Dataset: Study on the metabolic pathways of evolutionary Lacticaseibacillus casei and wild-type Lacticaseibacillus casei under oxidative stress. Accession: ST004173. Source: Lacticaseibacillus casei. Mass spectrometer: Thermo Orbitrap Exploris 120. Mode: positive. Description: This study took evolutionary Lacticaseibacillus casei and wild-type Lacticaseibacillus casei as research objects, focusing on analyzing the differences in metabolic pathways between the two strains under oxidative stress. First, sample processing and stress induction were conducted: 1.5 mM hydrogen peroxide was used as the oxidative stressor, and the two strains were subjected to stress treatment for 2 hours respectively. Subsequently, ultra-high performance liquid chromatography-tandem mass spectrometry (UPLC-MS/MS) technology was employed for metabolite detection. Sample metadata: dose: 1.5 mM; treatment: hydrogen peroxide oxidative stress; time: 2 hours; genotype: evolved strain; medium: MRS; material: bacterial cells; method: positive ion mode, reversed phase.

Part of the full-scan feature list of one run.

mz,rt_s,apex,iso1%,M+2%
70.375,227,9.1e6,-,-
72.820,227,5.9e6,-,-
70.430,227,5.8e6,-,-
72.876,227,5.1e6,-,-
71.321,227,4.1e6,-,-
72.266,227,4.1e6,-,-
548.364,227,3.6e6,-,-
855.516,227,2.9e6,-,-
73.766,227,2.8e6,-,-
662.329,227,2.7e6,42,-
72.322,227,2.5e6,-,-
872.542,228,1.5e7,46,16
560.838,228,1.4e7,55,-
355.730,228,1.1e7,41,-
794.475,228,9.1e6,50,-
956.564,228,6.5e6,50,25
501.315,228,6.5e6,56,-
693.429,228,5.8e6,-,-
450.791,228,5.5e6,-,-
364.243,228,5.4e6,38,-
489.776,228,4.8e6,58,-
447.766,228,4.8e6,-,-
492.802,228,3.7e6,-,-
430.243,228,3.6e6,-,-
481.263,228,3.6e6,48,-
777.448,228,3.4e6,-,-
738.486,228,2.9e6,-,-
311.139,228,2.5e6,-,-
71.376,228,2.5e6,-,-
715.408,228,2.0e6,-,-
70.486,228,1.9e6,-,-
569.351,228,1.2e7,51,-
397.741,228,1.1e7,40,-
72.821,228,9.4e6,-,-
74.712,228,4.6e6,-,-
439.253,228,4.6e6,35,-
681.838,228,3.5e6,128,-
74.768,228,3.3e6,-,-
73.822,228,2.9e6,-,-
900.574,228,2.7e6,-,-
72.932,228,2.4e6,-,-
591.364,228,1.3e7,57,-
75.266,228,7.6e6,-,-
666.373,228,7.5e6,74,-
683.343,228,3.7e6,81,-
76.212,228,2.7e6,-,-
437.257,228,2.6e6,-,-
481.318,229,5.9e6,51,-
523.328,229,4.8e6,37,-
340.209,229,3.6e6,33,-
763.898,229,2.8e6,86,-
689.896,229,1.8e6,-,-
696.900,229,1.1e7,82,-
377.743,229,1.0e7,34,-
419.754,229,8.7e6,42,-
451.933,229,6.8e6,71,-
916.568,229,6.7e6,46,-
688.385,229,5.9e6,66,-
75.322,229,5.4e6,-,-
77.158,229,3.9e6,-,-
705.355,229,3.5e6,69,-
213.160,229,3.0e6,-,-
77.214,229,2.7e6,-,-
469.779,229,2.5e6,-,-
76.268,229,2.3e6,-,-
75.378,229,2.2e6,-,-
593.842,229,2.0e6,-,-
754.480,229,1.4e7,35,13
411.240,229,1.3e7,44,-
838.501,229,6.4e6,41,-
77.712,229,5.6e6,-,-
208.097,229,5.2e6,-,-
704.354,229,3.7e6,54,-
737.454,229,2.9e6,-,-
461.266,229,2.6e6,-,-
703.851,229,2.2e6,-,-
386.257,229,8.6e6,34,-
138.055,229,7.1e6,-,-
614.303,229,5.4e6,-,-
710.399,229,5.4e6,77,-
77.768,229,4.8e6,-,-
457.608,229,3.5e6,68,-
643.848,229,3.4e6,-,-
511.789,229,3.3e6,-,-
472.952,229,3.0e6,95,-
718.913,230,1.3e7,80,-
77.712,230,6.6e6,-,-
120.044,230,4.4e6,-,-
79.604,230,4.2e6,-,-
477.959,230,3.6e6,64,-
78.658,230,3.4e6,-,-
678.065,230,3.4e6,-,-
545.341,230,2.9e6,-,-
79.660,230,2.7e6,-,-
503.332,230,2.6e6,97,-
748.381,230,2.6e6,-,-
533.803,230,2.5e6,-,-
615.855,230,2.4e6,87,-
592.392,230,2.3e6,-,-
727.369,230,2.2e6,99,-
78.714,230,2.1e6,-,-
77.824,230,2.1e6,-,-
731.947,230,2.0e6,-,-
725.865,230,2.0e6,121,-
960.595,230,2.6e6,-,-
711.410,230,2.3e6,78,-
629.355,230,2.1e6,-,-
749.381,230,2.1e6,66,-
463.284,230,2.0e6,-,-
632.698,230,2.0e6,-,-
408.270,230,7.5e6,46,-
472.618,230,5.0e6,-,-
692.743,230,3.0e6,97,-
631.819,230,3.0e6,89,-
483.635,230,1.9e6,100,-
391.243,231,1.3e7,32,-
433.254,231,1.2e7,57,-
486.959,231,1.1e7,-,-
740.926,231,1.1e7,79,-
399.757,231,8.1e6,39,-
441.767,231,7.5e6,49,-
798.506,231,7.2e6,39,-
80.158,231,5.1e6,-,-
492.634,231,4.8e6,86,-
238.107,231,4.4e6,-,-
83.060,231,4.1e6,-,-
80.214,231,4.0e6,-,-
607.338,231,3.7e6,66,-
487.628,231,3.6e6,-,-
82.050,231,3.4e6,-,-
882.527,231,3.1e6,44,-
81.104,231,2.8e6,-,-
82.106,231,2.5e6,-,-
691.734,231,2.5e6,-,-
526.271,231,2.5e6,-,-
81.160,231,1.9e6,-,-
515.807,231,1.9e6,-,-
494.303,231,1.2e7,40,-
511.328,231,1.2e7,50,-
502.814,231,1.2e7,53,-
536.311,231,1.0e7,71,-
553.339,231,8.6e6,58,-
544.825,231,8.3e6,46,-
732.411,231,4.7e6,71,-
498.310,231,4.0e6,77,-
82.604,231,3.7e6,-,-
754.426,231,3.2e6,85,-
637.869,231,3.0e6,86,-
82.660,231,2.8e6,-,-
540.375,231,2.4e6,-,-
71.153,231,2.4e6,-,-
84.552,231,2.1e6,-,-
771.396,231,2.0e6,-,-
436.249,231,1.9e6,-,-
512.985,231,7.9e6,77,-
659.882,231,3.4e6,93,-
676.724,231,2.5e6,72,-
514.971,231,2.0e6,-,-
507.310,231,9.6e6,69,-
762.939,231,8.1e6,88,-
413.257,231,8.1e6,44,-
421.770,231,7.4e6,31,-
455.267,231,6.2e6,72,-
430.283,231,6.1e6,46,-
736.769,231,3.4e6,91,-
842.532,231,3.0e6,-,-
84.496,231,2.8e6,-,-
651.368,231,2.4e6,-,-
776.941,231,2.2e6,-,-
527.661,232,1.2e7,70,-
521.985,232,8.2e6,93,-
784.952,232,6.7e6,88,-
463.780,232,6.5e6,42,-
558.326,232,5.5e6,47,-
566.838,232,4.1e6,44,-
516.816,232,3.0e6,-,-
86.942,232,2.4e6,-,-
742.434,232,2.2e6,-,-
85.050,232,2.1e6,-,-
73.599,232,1.9e6,-,-
524.827,232,7.1e6,-,-
681.895,232,4.7e6,68,-
722.094,232,3.3e6,-,-
542.336,232,1.3e7,77,-
536.661,232,8.5e6,-,-
533.341,232,7.4e6,70,-
531.654,232,6.3e6,-,-
559.332,232,5.8e6,38,-
598.373,232,3.3e6,-,-
529.313,232,3.2e6,65,-
543.339,232,2.6e6,-,-
807.967,232,2.5e6,-,-
76.045,232,2.1e6,-,-
532.637,232,2.0e6,-,-
735.425,232,1.9e6,109,-
706.075,232,1.9e6,-,-
477.279,232,5.2e6,53,-
435.270,232,4.9e6,42,-
581.345,232,4.9e6,68,-
485.793,232,3.9e6,-,-
544.322,232,3.4e6,-,-
582.220,232,3.3e6,-,-
781.130,232,3.3e6,-,-
766.120,232,3.3e6,-,-
766.789,232,2.4e6,-,-
456.604,232,2.3e6,-,-
588.851,232,2.1e6,-,-
443.783,233,4.1e6,-,-
597.365,233,3.2e6,-,-
580.338,233,2.9e6,-,-
537.331,233,2.4e6,-,-
817.988,233,1.3e7,89,-
551.336,233,9.9e6,76,-
536.995,233,8.5e6,-,-
452.296,233,5.6e6,50,-
806.965,233,5.6e6,75,-
555.354,233,5.5e6,75,-
538.331,233,5.2e6,53,-
471.280,233,5.1e6,45,-
546.841,233,4.9e6,-,-
828.978,233,4.5e6,72,-
703.908,233,4.2e6,81,-
851.491,233,2.6e6,57,-
611.871,233,2.6e6,74,-
406.249,233,1.9e6,-,-
831.488,233,1.2e7,73,-
566.012,233,8.5e6,89,-
840.001,233,7.7e6,106,-
603.359,233,6.7e6,46,-
543.005,233,4.6e6,-,-
474.309,233,4.3e6,42,-
795.472,233,4.1e6,-,-
558.663,233,3.6e6,90,-
543.988,233,3.2e6,-,-
507.806,233,3.2e6,-,-
573.338,233,3.1e6,132,-
795.805,233,2.6e6,83,-
560.337,234,1.4e7,71,-
736.943,234,1.3e7,79,-
577.367,234,5.3e6,63,-
725.921,234,4.5e6,80,-
568.853,234,3.8e6,-,-
620.386,234,3.8e6,74,-
457.284,234,3.3e6,-,-
491.631,234,3.3e6,69,-
465.797,234,2.9e6,-,-
780.796,234,2.0e6,-,-
750.101,234,2.0e6,-,-
571.687,234,1.5e7,83,-
580.687,234,7.6e6,81,-
485.955,234,6.4e6,92,-
747.934,234,3.8e6,85,-
499.293,234,3.4e6,-,-
502.982,234,2.7e6,-,-
497.306,234,2.1e6,-,-
586.363,234,1.4e7,82,-
870.527,234,1.2e7,87,-
575.012,234,1.0e7,109,-
758.956,234,9.8e6,76,-
284.139,234,8.6e6,18,-
500.631,234,8.2e6,87,-
853.501,234,7.0e6,75,-
625.371,234,6.2e6,60,-
595.363,234,6.0e6,81,-
862.014,234,5.4e6,88,-
506.306,234,3.9e6,85,-
769.947,234,3.3e6,93,-
875.514,234,3.2e6,117,-
582.356,234,2.6e6,77,-
850.990,234,2.3e6,-,-
590.867,234,2.2e6,-,-
488.307,234,2.0e6,-,-
487.809,234,2.0e6,-,-
530.296,234,1.8e6,-,-
601.038,234,1.2e7,95,-
892.540,234,7.8e6,92,-
642.400,234,4.8e6,69,-
588.014,234,3.6e6,69,-
496.322,234,3.1e6,52,-
511.982,234,3.0e6,73,-
884.027,234,2.7e6,144,-
602.690,234,2.6e6,123,-
423.275,234,2.0e6,-,-
616.716,234,1.9e6,-,-
772.456,235,9.6e6,62,-
889.482,235,7.1e6,48,17
589.687,235,6.8e6,99,-
664.413,235,6.2e6,71,-
647.385,235,6.0e6,54,-
599.382,235,3.9e6,67,-
465.285,235,2.2e6,-,-
628.885,235,2.0e6,-,-
617.364,235,1.9e6,101,-
611.858,235,1.8e6,-,-
515.306,235,1.1e7,62,-
615.713,235,9.3e6,92,-
598.687,235,9.2e6,92,-
604.363,235,5.9e6,55,-
780.969,235,5.3e6,109,-
914.553,235,5.1e6,85,-
517.658,235,4.9e6,69,-
610.038,235,3.3e6,112,-
791.960,235,3.2e6,71,-
526.657,235,3.2e6,59,-
655.892,235,2.8e6,-,-
633.871,235,2.4e6,-,-
897.527,235,1.9e6,78,-
686.426,235,6.6e6,71,-
532.333,235,5.7e6,84,-
669.398,235,5.5e6,62,-
520.982,235,4.2e6,66,-
621.393,235,3.3e6,67,-
624.713,235,2.4e6,108,-
218.211,235,2.3e6,-,-
811.495,236,1.1e7,82,-
529.982,236,9.4e6,63,-
630.390,236,6.0e6,96,-
794.469,236,5.4e6,85,-
88.076,236,5.2e6,-,-
613.360,236,5.1e6,96,-
802.982,236,3.7e6,91,-
677.911,236,3.3e6,66,-
699.916,236,3.1e6,64,-
541.333,236,3.0e6,74,-
619.038,236,2.6e6,136,-
518.335,236,2.2e6,47,-
639.390,236,2.2e6,101,-
441.223,236,2.1e6,-,-
833.509,236,8.6e6,70,-
708.439,236,7.3e6,64,-
547.008,236,6.7e6,83,-
544.657,236,6.3e6,81,-
561.684,236,5.6e6,89,-
645.064,236,4.6e6,100,-
535.657,236,3.9e6,89,-
550.333,236,3.3e6,62,-
556.008,236,3.0e6,72,-
81.521,236,2.9e6,-,-
648.389,236,2.8e6,-,-
936.566,236,2.6e6,99,-
824.995,236,2.3e6,125,-
628.707,236,2.2e6,-,-
643.409,236,2.1e6,71,-
633.714,236,2.1e6,91,-
813.973,236,1.9e6,103,-
671.414,236,7.9e6,-,-
672.411,236,7.2e6,-,-
691.411,236,4.2e6,75,-
816.483,236,3.6e6,61,-
713.425,236,3.5e6,68,-
628.038,236,3.4e6,33,-
825.958,236,2.2e6,69,-
642.713,236,2.2e6,91,-
336.210,236,4.9e6,38,-
559.667,236,4.3e6,-,-
659.740,236,2.9e6,93,-
612.356,236,2.3e6,-,-
560.001,236,2.2e6,-,-
655.883,236,2.1e6,-,-
576.360,237,5.7e6,86,-
855.522,237,4.8e6,71,-
721.932,237,2.5e6,62,-
356.218,237,2.3e6,-,-
674.418,237,2.2e6,96,-
565.009,237,2.1e6,90,-
730.452,237,6.2e6,72,-
591.035,237,4.1e6,101,-
574.008,237,3.5e6,93,-
877.536,237,2.5e6,92,-
735.439,237,2.3e6,88,-
673.414,237,2.2e6,-,-
752.464,237,5.2e6,71,-
717.439,237,2.0e6,-,-
605.710,238,2.9e6,100,-
588.684,238,2.2e6,91,-
774.478,238,3.6e6,87,-
796.491,238,2.9e6,79,-
501.787,238,2.6e6,62,-
818.504,239,2.1e6,74,-
526.271,240,2.7e6,56,-
163.133,242,1.2e7,9,-
107.070,242,2.9e6,-,-
798.393,242,2.4e6,51,11
399.700,242,1.9e6,40,-
185.115,243,3.1e6,9,-
146.060,244,2.3e6,8,-
300.145,245,2.1e6,17,7
643.848,246,4.5e6,72,-
90.507,247,4.7e6,-,-
747.372,247,1.9e6,44,12
118.086,248,9.3e6,-,-
90.507,249,5.2e6,-,-
227.175,249,2.5e6,-,-
183.078,250,2.7e6,7,-
102.034,250,2.3e6,-,-
90.507,250,6.0e6,-,-
90.055,251,2.0e6,-,-
90.507,251,5.7e6,-,-
285.076,253,1.3e7,19,2
329.255,253,2.6e6,16,-
